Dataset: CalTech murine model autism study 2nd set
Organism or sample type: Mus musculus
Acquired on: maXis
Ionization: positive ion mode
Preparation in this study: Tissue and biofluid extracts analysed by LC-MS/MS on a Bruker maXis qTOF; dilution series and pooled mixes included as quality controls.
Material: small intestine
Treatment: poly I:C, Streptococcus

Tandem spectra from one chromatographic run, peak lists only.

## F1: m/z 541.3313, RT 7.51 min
abundant [> 30 %]: 104.1069 485.2637 539.3204 541.3304
less abundant [5–30 %]: 86.0957 146.9839 339.2898 486.2683 504.3415 538.8198

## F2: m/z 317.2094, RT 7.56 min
abundant [> 30 %]: 317.2111
low abundance [≤ 5 %]: 85.1012 113.0947 149.0117 151.0507 181.0229 184.0753 212.9585 272.0025 308.0461

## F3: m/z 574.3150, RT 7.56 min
abundant [> 30 %]: 88.0386 106.0531 155.0120 173.0245 184.0759 389.3048 526.5126 556.3245 574.3207
less abundant [5–30 %]: 81.0693

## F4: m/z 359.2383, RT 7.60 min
abundant [> 30 %]: 359.2371
less abundant [5–30 %]: 82.0716 116.0201 198.2235 239.1807 256.2179 292.9671 300.1975 345.3035 357.1613

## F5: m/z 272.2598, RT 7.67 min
abundant [> 30 %]: 272.2617
less abundant [5–30 %]: 104.1063 113.0980 139.1135 148.0759 207.2089 229.9938 235.2081 244.2611 254.2511

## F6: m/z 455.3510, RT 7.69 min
abundant [> 30 %]: 455.3490
less abundant [5–30 %]: 119.0891 199.1565 207.1766 219.1744 229.1617 244.1909 262.1906 437.2906 437.3477

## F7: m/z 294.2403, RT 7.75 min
abundant [> 30 %]: 104.1075 184.0753 240.1023 294.2413
less abundant [5–30 %]: 86.0941 112.0318 158.9187 246.9938 267.1403 277.2161

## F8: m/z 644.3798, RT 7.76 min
abundant [> 30 %]: 188.0923 341.3067 560.3339 644.3743
less abundant [5–30 %]: 206.0996 220.0372 342.3111 608.3605 609.3636 626.3662

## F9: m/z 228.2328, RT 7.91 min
abundant [> 30 %]: 228.2340
less abundant [5–30 %]: 102.0946 115.9638 131.9769 132.0487 159.0382 185.9908 186.9415 195.1095 206.8903

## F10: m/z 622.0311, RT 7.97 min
abundant [> 30 %]: 622.0303
less abundant [5–30 %]: 184.0704 283.0191 393.9713 413.9773 477.9932 539.9990
low abundance [≤ 5 %]: 336.2618 602.2897 619.3558

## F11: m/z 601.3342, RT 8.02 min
abundant [> 30 %]: 184.0739 341.3066 342.3112
less abundant [5–30 %]: 104.1059 155.0095 495.2324 583.3251 584.3287 598.3946 599.3985

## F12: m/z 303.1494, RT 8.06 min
abundant [> 30 %]: 136.9323 154.9430 172.9538 190.9647 228.9821 270.1507 279.1544
less abundant [5–30 %]: 88.0383 210.9674 292.1420

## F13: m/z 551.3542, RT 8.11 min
abundant [> 30 %]: 551.3541
less abundant [5–30 %]: 548.2989
low abundance [≤ 5 %]: 184.0737 207.9976 287.1455 341.3032 461.2644 466.2535 549.2935 549.3680

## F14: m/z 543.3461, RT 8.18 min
abundant [> 30 %]: 104.1068 487.2784 543.3444
less abundant [5–30 %]: 146.9826 184.0751 341.3056 477.2285 488.2842 495.2374 506.3618

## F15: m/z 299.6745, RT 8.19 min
abundant [> 30 %]: 104.1030 111.1170 118.9218 184.0782 199.9715 240.1036 278.1340 281.2478 291.1722 299.6781

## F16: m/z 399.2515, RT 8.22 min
abundant [> 30 %]: 399.2516
less abundant [5–30 %]: 129.0900 298.3123
low abundance [≤ 5 %]: 213.1440 223.1439 256.0970 298.2849 329.1692 339.2248 372.2487

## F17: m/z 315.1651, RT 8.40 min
abundant [> 30 %]: 315.1669
less abundant [5–30 %]: 121.1019 125.0948 149.0636 245.0940 259.0980 272.1301 272.3074 304.1766 313.1899

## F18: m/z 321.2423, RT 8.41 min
abundant [> 30 %]: 321.2409
less abundant [5–30 %]: 86.1054 93.0740 133.0639 149.9811 152.0762 158.9758 191.1495 202.9613 290.0475

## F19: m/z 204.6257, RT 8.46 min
abundant [> 30 %]: 149.0125 167.0242 193.1168
less abundant [5–30 %]: 81.0687 93.0735 131.0026 135.1166 184.1094 185.0343 202.1235

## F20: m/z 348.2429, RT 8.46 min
abundant [> 30 %]: 348.2432
less abundant [5–30 %]: 130.9994 237.2188 311.1876 311.2580 329.2004 329.2700
low abundance [≤ 5 %]: 95.0859 219.2130 230.1343

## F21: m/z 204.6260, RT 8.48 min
abundant [> 30 %]: 149.0113 167.0222 193.1175
less abundant [5–30 %]: 95.0845 121.1011 130.9989 185.0307 193.0947 202.1056 202.1209

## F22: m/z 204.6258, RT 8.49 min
abundant [> 30 %]: 167.0233 193.1168
less abundant [5–30 %]: 83.0847 131.0002 149.0127 149.1320 150.0170 184.1087 185.0335 202.1214

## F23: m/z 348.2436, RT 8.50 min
abundant [> 30 %]: 311.1899 348.2437
less abundant [5–30 %]: 230.1311 237.2201 311.2609 329.2001 330.2084
low abundance [≤ 5 %]: 112.0289 135.1156 219.2098

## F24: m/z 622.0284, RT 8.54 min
abundant [> 30 %]: 622.0295
less abundant [5–30 %]: 311.1921 321.2415 540.0035 619.4064
low abundance [≤ 5 %]: 274.9321 309.1792 329.1983 477.9874 620.3756

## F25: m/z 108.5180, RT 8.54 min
abundant [> 30 %]: 77.0037 87.0055 93.0225 95.0128 98.0157 99.0147 101.0135
less abundant [5–30 %]: 97.0077

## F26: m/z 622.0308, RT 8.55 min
abundant [> 30 %]: 622.0286
less abundant [5–30 %]: 309.1714 311.1958 371.2627 540.0075 558.0135 619.4220
low abundance [≤ 5 %]: 331.9538 333.2401 620.4340

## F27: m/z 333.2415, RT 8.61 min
abundant [> 30 %]: 333.2406
less abundant [5–30 %]: 131.0517 135.1234 149.0566 230.1057 245.1021 256.8536 275.0206 285.1388 326.7931

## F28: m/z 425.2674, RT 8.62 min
abundant [> 30 %]: 425.2672
less abundant [5–30 %]: 134.9267 169.0293 183.0483 249.1200 270.2554 313.0687 313.2755 385.1880 385.2806

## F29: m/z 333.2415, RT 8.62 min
abundant [> 30 %]: 333.2411
less abundant [5–30 %]: 145.9658 247.1620 263.0725 285.1300 301.2286 306.6784 309.1730 322.3885 331.2098

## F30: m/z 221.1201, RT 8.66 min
abundant [> 30 %]: 221.1206
less abundant [5–30 %]: 79.0549 91.0539 95.0859 153.0095 153.9764 167.0170 182.1064 208.0979 208.1329

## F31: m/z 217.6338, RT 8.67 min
abundant [> 30 %]: 149.0118 197.1205 206.1255
less abundant [5–30 %]: 81.0708 95.0842 123.1146 131.0013 167.0237 169.0173 170.9818

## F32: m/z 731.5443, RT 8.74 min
abundant [> 30 %]: 184.0739 377.2675
less abundant [5–30 %]: 374.2600 378.2714 398.2623 551.3981

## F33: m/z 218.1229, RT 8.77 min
abundant [> 30 %]: 149.0125 167.0237 197.1208 206.1272
less abundant [5–30 %]: 81.0664 93.0711 119.0011 131.0024 208.1201 215.1333

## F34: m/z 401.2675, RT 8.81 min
abundant [> 30 %]: 399.3091 401.2681
less abundant [5–30 %]: 399.2590
low abundance [≤ 5 %]: 157.0181 167.0247 180.9958 279.1310 285.3016 312.2888 318.1373

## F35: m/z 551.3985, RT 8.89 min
abundant [> 30 %]: 337.2038 374.2596 374.7613
less abundant [5–30 %]: 131.0034 197.1241 206.1268 243.1444 338.2104 375.2648 551.4025

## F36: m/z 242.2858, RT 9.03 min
abundant [> 30 %]: 242.2820
less abundant [5–30 %]: 85.0991 109.0788 111.0587 131.0043 133.9700 167.0307 183.0148 222.1401 239.9422

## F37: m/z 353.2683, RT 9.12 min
abundant [> 30 %]: 184.0727 353.2691
less abundant [5–30 %]: 117.0569 161.1282 177.1392 256.2657 264.2704 331.2205 338.3415 343.2806

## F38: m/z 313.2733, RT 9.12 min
abundant [> 30 %]: 313.2769
less abundant [5–30 %]: 272.2987
low abundance [≤ 5 %]: 79.0577 149.0661 239.2409 245.1036 268.7430 276.2720 311.1806 311.2510

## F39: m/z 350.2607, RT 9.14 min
abundant [> 30 %]: 184.0737 264.2692 350.2613
less abundant [5–30 %]: 112.0285 121.0383 223.0518 231.1412 265.2762 329.1619 331.2148

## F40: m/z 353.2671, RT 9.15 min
abundant [> 30 %]: 184.0741 264.2696 353.2668
less abundant [5–30 %]: 189.0049 203.0205 311.1555 311.1855 329.1646 331.2192 343.2895

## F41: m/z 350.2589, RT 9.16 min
abundant [> 30 %]: 184.0746 189.0067 231.1433 264.2719 311.1564 327.1627 329.1602 350.2577
less abundant [5–30 %]: 265.2764 343.2898

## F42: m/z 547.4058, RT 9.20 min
abundant [> 30 %]: 311.1897 329.2012 547.3992
less abundant [5–30 %]: 219.1770 270.2789 293.1786 312.1917 330.2034 331.2065

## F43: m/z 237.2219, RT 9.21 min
abundant [> 30 %]: 237.2197
less abundant [5–30 %]: 95.0748 97.1065 111.0768 121.1012 135.1168 149.1344 155.9700 219.2111 228.0705

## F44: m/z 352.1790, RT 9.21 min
abundant [> 30 %]: 174.9919 184.0748 185.0115 189.0098 264.2690 327.1647 329.1632 331.1587 343.2881
less abundant [5–30 %]: 203.0231

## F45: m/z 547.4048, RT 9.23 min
abundant [> 30 %]: 311.1900 329.2005
less abundant [5–30 %]: 270.2660 293.1794 312.1932 330.2048 547.4052
low abundance [≤ 5 %]: 294.1818 337.2026 545.3600

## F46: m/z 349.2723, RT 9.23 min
abundant [> 30 %]: 264.2719 349.2697
less abundant [5–30 %]: 149.0133 184.0774 185.0111 189.0073 297.1790 328.1680 329.1566 331.2833

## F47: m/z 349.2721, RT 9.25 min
abundant [> 30 %]: 149.0134 184.0704 223.0485 231.1448 264.2652 313.2035 313.2662 331.2215 331.2780 349.2712

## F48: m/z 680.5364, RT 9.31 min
abundant [> 30 %]: 353.2671
less abundant [5–30 %]: 350.2597 350.7606 354.2701 515.3969 515.8996

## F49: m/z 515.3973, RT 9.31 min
abundant [> 30 %]: 350.2596 350.7599
less abundant [5–30 %]: 223.0477 231.1444 313.2059 331.2157 349.2333 351.2614 387.2463 515.3995

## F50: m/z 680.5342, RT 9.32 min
abundant [> 30 %]: 353.2671
less abundant [5–30 %]: 350.2585 350.7607 354.2704 515.3989 515.8997
low abundance [≤ 5 %]: 331.2153

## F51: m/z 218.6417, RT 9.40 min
abundant [> 30 %]: 149.0134 167.0246 207.1311
less abundant [5–30 %]: 97.1016 121.1003 131.0046 135.1158 150.0151 200.1210 208.1332

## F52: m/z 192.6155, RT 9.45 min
abundant [> 30 %]: 157.0706 181.1058
less abundant [5–30 %]: 93.0696 135.0423 139.0579 151.0666 164.0789 168.1163 175.0289 190.1153

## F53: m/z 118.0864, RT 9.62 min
abundant [> 30 %]: 118.0851
less abundant [5–30 %]: 85.0060
low abundance [≤ 5 %]: 76.9366 94.9454 114.9625

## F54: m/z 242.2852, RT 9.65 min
abundant [> 30 %]: 242.2879
less abundant [5–30 %]: 157.0292 185.9838 194.9143 218.8656 229.0632
low abundance [≤ 5 %]: 192.9945 238.9108

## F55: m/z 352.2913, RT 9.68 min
abundant [> 30 %]: 184.0756 264.2704 331.3057
less abundant [5–30 %]: 86.0945 265.2700 311.1539 323.9088 343.2897 343.7901 350.3053

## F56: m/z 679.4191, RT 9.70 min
abundant [> 30 %]: 184.0736 679.4194
less abundant [5–30 %]: 677.4030
low abundance [≤ 5 %]: 185.0755 186.0852 547.3005

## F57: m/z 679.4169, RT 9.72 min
abundant [> 30 %]: 184.0741 679.4160
less abundant [5–30 %]: 677.3973
low abundance [≤ 5 %]: 124.9983 264.2778 342.7784 412.2681 414.2606 646.4147 677.8994

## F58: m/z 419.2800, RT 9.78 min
abundant [> 30 %]: 419.2766
less abundant [5–30 %]: 181.0270 196.9408 198.9771 216.9902 281.9336 328.1922 400.3210 405.2458 417.3055

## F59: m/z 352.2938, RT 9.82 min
abundant [> 30 %]: 184.0749 264.2716 343.2876
less abundant [5–30 %]: 181.0923 185.0811 265.2624 272.8586 331.2961 343.0235 344.2836

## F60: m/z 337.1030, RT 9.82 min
abundant [> 30 %]: 335.2548 337.1018
less abundant [5–30 %]: 132.9595 157.1214 195.0769 196.8768 227.9721 251.1157 279.1043 332.8349

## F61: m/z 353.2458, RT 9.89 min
abundant [> 30 %]: 184.0736 264.2657 353.2504
less abundant [5–30 %]: 195.9648 315.2627 322.2630 343.2781 343.7893 349.3145 351.2090

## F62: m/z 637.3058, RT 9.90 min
abundant [> 30 %]: 581.2499 637.3088
less abundant [5–30 %]: 147.1211 337.0217 393.0951 582.2474
low abundance [≤ 5 %]: 140.0696 239.0466 312.8897 634.4794

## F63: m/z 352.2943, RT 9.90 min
abundant [> 30 %]: 184.0750 264.2708
less abundant [5–30 %]: 77.0066 123.1196 137.1289 224.1790 256.2619 334.3130 343.2853 343.7917

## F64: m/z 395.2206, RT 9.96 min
abundant [> 30 %]: 189.0049 349.1917 367.1990 369.1965 372.2061 393.2993 395.2223
less abundant [5–30 %]: 170.9977 174.9904 191.0257

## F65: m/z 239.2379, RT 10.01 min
abundant [> 30 %]: 81.0691 83.0854 85.1011 95.0850 109.1011 123.1179 239.2404
less abundant [5–30 %]: 97.1016 137.1310 221.2269

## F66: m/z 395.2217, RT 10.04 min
abundant [> 30 %]: 393.2998
less abundant [5–30 %]: 174.9909 189.0043 191.0198 199.0027 203.0238 331.1769 349.1902 367.1987 372.2036

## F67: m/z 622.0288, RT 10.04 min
abundant [> 30 %]: 622.0290
less abundant [5–30 %]: 184.0755 415.9687 540.0154 558.0220
low abundance [≤ 5 %]: 269.9454 311.9506 351.9648 476.0029 573.4662

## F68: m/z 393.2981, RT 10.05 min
abundant [> 30 %]: 393.3004
less abundant [5–30 %]: 140.9853 174.9885 189.0041 331.1788 349.1909 367.2007 372.2067
low abundance [≤ 5 %]: 354.1941 390.2135

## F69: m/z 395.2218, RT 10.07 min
abundant [> 30 %]: 174.9934 349.1895 367.1943 372.2023 393.2973
less abundant [5–30 %]: 213.0471 331.1789 351.1935 368.2083 374.2007

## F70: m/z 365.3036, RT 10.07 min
abundant [> 30 %]: 365.3042
less abundant [5–30 %]: 363.2965
low abundance [≤ 5 %]: 162.9900 179.0377 184.0738 225.0266 284.2935 301.9200 357.7914 361.1104

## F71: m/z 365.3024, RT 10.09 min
abundant [> 30 %]: 184.0754 365.3030
less abundant [5–30 %]: 111.0854 124.9976 176.9839 194.1605 209.0552 223.0817 265.1406 328.9069

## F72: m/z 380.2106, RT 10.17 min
abundant [> 30 %]: 189.0065 203.0223 339.1845 357.1919 358.1968
less abundant [5–30 %]: 170.9937 174.9879 185.0091 341.1802 359.1882

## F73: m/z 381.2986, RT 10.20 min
abundant [> 30 %]: 357.1935 381.2986
less abundant [5–30 %]: 174.9915 189.0079 191.0017 199.0280 203.0205 339.1841 359.2001 379.2820

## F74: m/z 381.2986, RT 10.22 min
abundant [> 30 %]: 189.0078 339.1840 357.1936 359.1880 381.3005
less abundant [5–30 %]: 174.9904 185.0124 203.0242 338.3455 341.1801

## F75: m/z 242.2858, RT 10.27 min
abundant [> 30 %]: 242.2871
low abundance [≤ 5 %]: 81.0712 126.9638 189.0013 197.9860 203.8782 221.8748 223.2116 238.9224

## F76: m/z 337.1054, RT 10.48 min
abundant [> 30 %]: 337.1070
less abundant [5–30 %]: 83.0214 135.0972 203.0039 237.0970 254.9130 294.9110 297.9096 316.2390 331.9115

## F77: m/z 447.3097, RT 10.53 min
abundant [> 30 %]: 447.3090
less abundant [5–30 %]: 445.2427
low abundance [≤ 5 %]: 124.9997 167.0391 239.1528 295.0404 312.9938 357.2456 365.2080 418.8209

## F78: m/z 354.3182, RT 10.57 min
abundant [> 30 %]: 184.0719 264.2684 331.3016 354.3173
less abundant [5–30 %]: 86.1085 109.1004 185.0733 264.9611 265.2603 332.3023

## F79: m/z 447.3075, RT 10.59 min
abundant [> 30 %]: 447.3101
less abundant [5–30 %]: 159.0058 172.9777 183.0352 242.0222 311.2977 337.2428 404.8348 426.3205 445.2516

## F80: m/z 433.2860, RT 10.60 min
abundant [> 30 %]: 433.2845
less abundant [5–30 %]: 169.0265 184.0749 188.1057 216.1405 231.1486 258.1792 347.1797 375.2090 417.2588

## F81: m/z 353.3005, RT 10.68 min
abundant [> 30 %]: 184.0744
less abundant [5–30 %]: 75.0263 83.0878 93.0691 132.0812 147.1206 264.2687 330.8718 331.2952 332.2924

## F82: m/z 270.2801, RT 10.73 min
abundant [> 30 %]: 270.2780
less abundant [5–30 %]: 97.0656 139.9575 161.8834 181.1161 221.9755 242.1850 250.8681 252.1587 265.8740

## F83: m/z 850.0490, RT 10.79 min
abundant [> 30 %]: 184.0747 807.9960
less abundant [5–30 %]: 185.0765 245.9377 661.6019 693.9921 723.1486 808.9961 809.0425 850.0505

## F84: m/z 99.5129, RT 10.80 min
abundant [> 30 %]: 97.0101
less abundant [5–30 %]: 74.9342 78.9970 88.0059 98.0071

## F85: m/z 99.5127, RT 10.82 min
abundant [> 30 %]: 97.0100 98.0073
less abundant [5–30 %]: 88.0045

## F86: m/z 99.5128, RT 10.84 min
abundant [> 30 %]: 88.0057 97.0098 98.0080

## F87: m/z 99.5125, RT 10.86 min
abundant [> 30 %]: 88.0028 97.0108
less abundant [5–30 %]: 89.0028

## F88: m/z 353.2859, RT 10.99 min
abundant [> 30 %]: 353.2830
less abundant [5–30 %]: 184.0783 308.8515 309.0015 328.7849 331.3091 331.8285 332.3007 351.2131 351.2469

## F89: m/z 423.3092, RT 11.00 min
abundant [> 30 %]: 423.3092
less abundant [5–30 %]: 359.2077 377.2214 395.2343 400.2383
low abundance [≤ 5 %]: 177.0029 187.0293 379.2134 396.2319 397.2292

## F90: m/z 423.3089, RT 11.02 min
abundant [> 30 %]: 423.3097
less abundant [5–30 %]: 189.0050 203.0202 359.2103 377.2189 395.2307 397.2223 400.2393
low abundance [≤ 5 %]: 140.9845 191.9926

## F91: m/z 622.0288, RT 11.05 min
abundant [> 30 %]: 622.0278
less abundant [5–30 %]: 475.9905 540.0115 619.3786
low abundance [≤ 5 %]: 87.0459 289.9457 349.2614 371.9646 413.9769 455.9903

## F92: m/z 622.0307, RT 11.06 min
abundant [> 30 %]: 622.0292
less abundant [5–30 %]: 87.0450 540.0134 619.3688
low abundance [≤ 5 %]: 212.9088 246.9250 267.9395 285.0111 477.9863 620.3609

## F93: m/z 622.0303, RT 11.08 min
abundant [> 30 %]: 622.0270
less abundant [5–30 %]: 87.0430 175.1404 245.9427 246.9204 311.2915 455.9914 475.9926 540.0168 619.3705

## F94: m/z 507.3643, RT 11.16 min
abundant [> 30 %]: 507.3689
less abundant [5–30 %]: 80.9482 135.0843 337.1630 504.3430
low abundance [≤ 5 %]: 91.0503 121.1057 250.9267 489.4161 491.0860

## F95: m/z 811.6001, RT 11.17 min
abundant [> 30 %]: 184.0741
less abundant [5–30 %]: 185.0765 808.5806 811.6055
low abundance [≤ 5 %]: 627.5336 807.5731 809.5887

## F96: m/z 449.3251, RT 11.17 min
abundant [> 30 %]: 449.3248
less abundant [5–30 %]: 91.0539 140.0738 184.0733 201.0129 207.2097 221.9886 300.1402 414.0470 447.2827

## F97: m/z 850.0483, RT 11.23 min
abundant [> 30 %]: 184.0753 807.9937 850.0494
less abundant [5–30 %]: 145.0999 221.0668 655.9749 675.9792 805.5216 809.0015 847.5916

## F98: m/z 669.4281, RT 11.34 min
abundant [> 30 %]: 669.4316
less abundant [5–30 %]: 87.0426 666.9050 666.9528 667.4507
low abundance [≤ 5 %]: 200.1276 617.4207 646.9174 647.4426 666.8006

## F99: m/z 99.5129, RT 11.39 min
abundant [> 30 %]: 97.0098
less abundant [5–30 %]: 79.0003 87.5040 96.8968 99.5135

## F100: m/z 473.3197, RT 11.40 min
abundant [> 30 %]: 249.0706 305.1339 361.1945 417.2547 473.3174
less abundant [5–30 %]: 250.0715 306.1328 362.1946 418.2519 471.3313
